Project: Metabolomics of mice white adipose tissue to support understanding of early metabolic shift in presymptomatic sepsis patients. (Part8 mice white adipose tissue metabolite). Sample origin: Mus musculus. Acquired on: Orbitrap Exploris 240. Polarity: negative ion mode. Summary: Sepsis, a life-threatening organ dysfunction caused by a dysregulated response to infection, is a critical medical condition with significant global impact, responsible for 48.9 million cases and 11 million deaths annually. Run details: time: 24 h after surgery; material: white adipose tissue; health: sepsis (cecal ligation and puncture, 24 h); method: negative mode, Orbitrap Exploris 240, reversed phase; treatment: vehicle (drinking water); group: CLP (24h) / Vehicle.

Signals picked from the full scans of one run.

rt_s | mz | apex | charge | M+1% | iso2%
565 | 505.173 | 1.3e5 | - | - | -
565 | 515.201 | 9.3e4 | 1 | 36 | -
565 | 102.934 | 7.6e4 | - | - | -
565 | 784.056 | 7.1e4 | 1 | 35 | -
565 | 529.306 | 2.5e5 | 1 | 32 | -
565 | 794.085 | 1.1e5 | 1 | 39 | 32
565 | 361.166 | 7.9e4 | - | - | -
565 | 378.157 | 6.9e4 | - | - | -
565 | 486.161 | 6.0e4 | - | - | -
566 | 502.224 | 1.6e5 | 1 | 31 | -
566 | 564.197 | 7.3e4 | 1 | 43 | 37
567 | 492.195 | 4.0e5 | 1 | 23 | 35
567 | 471.115 | 1.2e5 | - | - | -
567 | 539.102 | 9.3e4 | - | - | -
567 | 518.143 | 6.0e4 | - | - | -
567 | 393.172 | 3.0e5 | 1 | 21 | -
567 | 562.316 | 2.5e5 | - | - | -
567 | 410.162 | 1.3e5 | 1 | 28 | -
567 | 461.160 | 1.3e5 | - | - | -
567 | 607.090 | 7.0e4 | - | - | -
567 | 266.896 | 5.8e4 | - | - | -
567 | 624.707 | 5.6e4 | - | - | -
568 | 219.951 | 1.0e5 | - | - | -
568 | 675.078 | 6.4e4 | - | - | -
569 | 573.332 | 1.8e5 | 1 | 26 | -
570 | 223.901 | 1.2e5 | - | - | -
571 | 83.931 | 5.7e4 | - | - | -
573 | 617.358 | 1.1e5 | - | - | -
573 | 219.950 | 9.5e4 | - | - | -
575 | 606.303 | 8.9e4 | - | - | -
575 | 661.384 | 6.9e4 | - | - | -
577 | 223.901 | 1.3e5 | - | - | -
578 | 102.934 | 7.8e4 | - | - | -
580 | 219.951 | 1.1e5 | - | - | -
581 | 598.854 | 5.8e4 | - | - | -
582 | 462.878 | 8.7e4 | - | - | -
584 | 219.950 | 8.1e4 | - | - | -
585 | 223.901 | 1.1e5 | - | - | -
585 | 471.327 | 7.0e4 | - | - | -
585 | 606.220 | 5.6e4 | - | - | -
586 | 294.954 | 5.7e4 | - | - | -
590 | 219.951 | 9.8e4 | - | - | -
590 | 619.767 | 5.9e4 | - | - | -
592 | 223.901 | 1.3e5 | - | - | -
594 | 538.315 | 2.1e5 | 1 | 22 | -
594 | 102.934 | 1.0e5 | - | - | -
596 | 271.874 | 5.8e4 | - | - | -
598 | 612.331 | 1.1e5 | 1 | 38 | -
599 | 596.010 | 2.8e5 | 1 | 39 | 54
599 | 619.017 | 6.1e4 | 1 | 61 | -
600 | 102.933 | 8.0e4 | - | - | -
602 | 564.331 | 2.8e5 | 1 | 27 | -
602 | 407.187 | 1.4e5 | 1 | 32 | -
602 | 538.315 | 6.6e4 | - | - | -
603 | 328.098 | 3.1e5 | 1 | 21 | -
603 | 341.076 | 7.6e4 | - | - | -
603 | 424.178 | 6.3e4 | - | - | -
603 | 390.098 | 5.9e4 | - | - | -
604 | 380.070 | 6.5e4 | - | - | -
606 | 223.901 | 1.1e5 | - | - | -
609 | 102.934 | 7.5e4 | - | - | -
609 | 219.951 | 1.1e5 | - | - | -
609 | 511.828 | 5.8e4 | - | - | -
611 | 127.942 | 5.6e4 | - | - | -
615 | 564.331 | 1.3e5 | 1 | 34 | -
615 | 223.901 | 1.1e5 | - | - | -
617 | 102.933 | 8.0e4 | - | - | -
620 | 588.331 | 8.9e4 | - | - | -
623 | 219.951 | 1.1e5 | - | - | -
623 | 102.934 | 7.7e4 | - | - | -
626 | 241.914 | 6.5e4 | - | - | -
627 | 200.859 | 9.3e4 | - | - | -
628 | 425.258 | 3.5e5 | 1 | 25 | -
628 | 102.934 | 6.1e4 | - | - | -
635 | 223.901 | 1.2e5 | - | - | -
636 | 469.284 | 2.0e5 | 1 | 19 | -
637 | 133.907 | 1.9e5 | - | - | -
637 | 102.934 | 7.2e4 | - | - | -
639 | 426.103 | 9.5e4 | - | - | -
639 | 428.100 | 6.5e4 | - | - | -
639 | 436.132 | 8.1e4 | - | - | -
640 | 511.827 | 5.9e4 | - | - | -
642 | 219.951 | 1.1e5 | - | - | -
643 | 513.310 | 1.1e5 | 1 | 34 | -
643 | 669.749 | 5.7e4 | - | - | -
649 | 223.901 | 1.1e5 | - | - | -
649 | 321.211 | 8.6e4 | - | - | -
650 | 557.337 | 7.6e4 | - | - | -
650 | 102.934 | 7.9e4 | - | - | -
656 | 312.837 | 5.8e4 | - | - | -
656 | 358.841 | 5.7e4 | - | - | -
656 | 83.931 | 5.7e4 | - | - | -
657 | 175.962 | 5.9e4 | - | - | -
658 | 289.895 | 6.1e4 | - | - | -
664 | 222.950 | 9.0e4 | - | - | -
667 | 102.933 | 7.9e4 | - | - | -
671 | 295.882 | 6.1e4 | - | - | -
671 | 102.934 | 8.7e4 | - | - | -
673 | 223.901 | 1.3e5 | - | - | -
678 | 219.951 | 1.1e5 | - | - | -
685 | 223.901 | 1.1e5 | - | - | -
687 | 123.902 | 2.5e5 | - | - | -
688 | 102.934 | 7.8e4 | - | - | -
690 | 219.951 | 9.5e4 | - | - | -
691 | 223.901 | 1.2e5 | - | - | -
692 | 102.934 | 8.3e4 | - | - | -
696 | 219.951 | 1.0e5 | - | - | -
696 | 566.347 | 8.3e4 | 1 | 39 | -
705 | 680.058 | 1.2e5 | 1 | 53 | 35
705 | 102.934 | 7.8e4 | - | - | -
706 | 670.029 | 1.1e5 | 1 | 33 | 60
709 | 219.951 | 9.4e4 | - | - | -
712 | 223.901 | 1.3e5 | - | - | -
714 | 219.951 | 1.2e5 | - | - | -
718 | 102.934 | 8.3e4 | - | - | -
721 | 200.859 | 1.2e5 | - | - | -
721 | 223.901 | 1.1e5 | - | - | -
721 | 102.933 | 6.8e4 | - | - | -
721 | 462.878 | 7.9e4 | - | - | -
727 | 219.951 | 1.2e5 | - | - | -
727 | 312.836 | 6.4e4 | - | - | -
727 | 241.914 | 6.3e4 | - | - | -
727 | 83.931 | 6.0e4 | - | - | -
727 | 619.767 | 5.6e4 | - | - | -
731 | 175.962 | 6.0e4 | - | - | -
733 | 102.934 | 7.3e4 | - | - | -
734 | 223.901 | 1.5e5 | - | - | -
737 | 102.934 | 9.4e4 | - | - | -
740 | 219.951 | 1.0e5 | - | - | -
744 | 464.164 | 1.3e5 | 1 | 29 | 40
744 | 474.193 | 1.1e5 | - | - | -
745 | 454.135 | 8.0e4 | - | - | -
745 | 487.170 | 6.0e4 | - | - | -
746 | 102.934 | 8.7e4 | - | - | -
750 | 175.961 | 6.2e4 | - | - | -
755 | 462.878 | 9.0e4 | - | - | -
757 | 219.951 | 1.0e5 | - | - | -
766 | 219.951 | 1.1e5 | - | - | -
767 | 183.856 | 1.2e5 | - | - | -
767 | 312.837 | 6.5e4 | - | - | -
767 | 102.934 | 8.0e4 | - | - | -
769 | 219.950 | 1.0e5 | - | - | -
773 | 511.828 | 6.5e4 | - | - | -
776 | 102.934 | 8.3e4 | - | - | -
779 | 175.962 | 5.9e4 | - | - | -
780 | 542.180 | 6.3e4 | - | - | -
781 | 474.192 | 2.3e5 | 1 | 19 | -
781 | 477.141 | 1.8e5 | - | - | -
781 | 766.053 | 1.5e5 | 1 | 38 | 34
781 | 487.170 | 9.7e4 | 1 | 42 | -
781 | 429.267 | 9.4e4 | - | - | -
781 | 756.025 | 8.9e4 | - | - | -
781 | 620.123 | 6.2e4 | - | - | -
781 | 458.129 | 6.2e4 | - | - | -
781 | 492.109 | 5.9e4 | - | - | -
781 | 526.137 | 5.7e4 | - | - | -
782 | 102.949 | 4.0e5 | - | - | -
782 | 536.166 | 1.1e5 | - | - | -
782 | 102.934 | 6.3e4 | - | - | -
786 | 200.859 | 1.2e5 | - | - | -
786 | 102.934 | 6.9e4 | - | - | -
787 | 524.776 | 5.8e4 | - | - | -
790 | 219.951 | 1.1e5 | - | - | -
790 | 223.901 | 1.1e5 | - | - | -
793 | 754.740 | 5.8e4 | - | - | -
796 | 241.914 | 7.1e4 | - | - | -
796 | 201.867 | 6.6e4 | - | - | -
798 | 133.907 | 1.9e5 | - | - | -
802 | 102.949 | 3.8e5 | - | - | -
802 | 219.951 | 1.0e5 | - | - | -
809 | 212.921 | 5.9e4 | - | - | -
813 | 102.934 | 8.5e4 | - | - | -
813 | 219.951 | 9.7e4 | - | - | -
815 | 223.901 | 1.4e5 | - | - | -
815 | 219.951 | 1.2e5 | - | - | -
816 | 127.942 | 5.7e4 | - | - | -
816 | 201.867 | 5.7e4 | - | - | -
819 | 219.951 | 9.2e4 | - | - | -
820 | 223.901 | 1.2e5 | - | - | -
824 | 102.934 | 7.8e4 | - | - | -
824 | 511.828 | 6.2e4 | - | - | -
825 | 219.950 | 9.4e4 | - | - | -
826 | 312.837 | 7.2e4 | - | - | -
830 | 219.951 | 9.4e4 | - | - | -
833 | 102.933 | 6.9e4 | - | - | -
834 | 175.962 | 6.7e4 | - | - | -
836 | 200.859 | 1.2e5 | - | - | -
836 | 223.901 | 1.2e5 | - | - | -
836 | 219.950 | 1.1e5 | - | - | -
840 | 223.901 | 1.3e5 | - | - | -
843 | 223.901 | 1.4e5 | - | - | -
851 | 462.878 | 7.8e4 | - | - | -
855 | 200.859 | 1.4e5 | - | - | -
855 | 241.914 | 7.5e4 | - | - | -
855 | 312.837 | 6.0e4 | - | - | -
855 | 158.939 | 5.8e4 | - | - | -
856 | 184.856 | 6.7e4 | - | - | -
858 | 219.951 | 1.2e5 | - | - | -
860 | 87.925 | 6.0e4 | - | - | -
861 | 102.934 | 8.3e4 | - | - | -
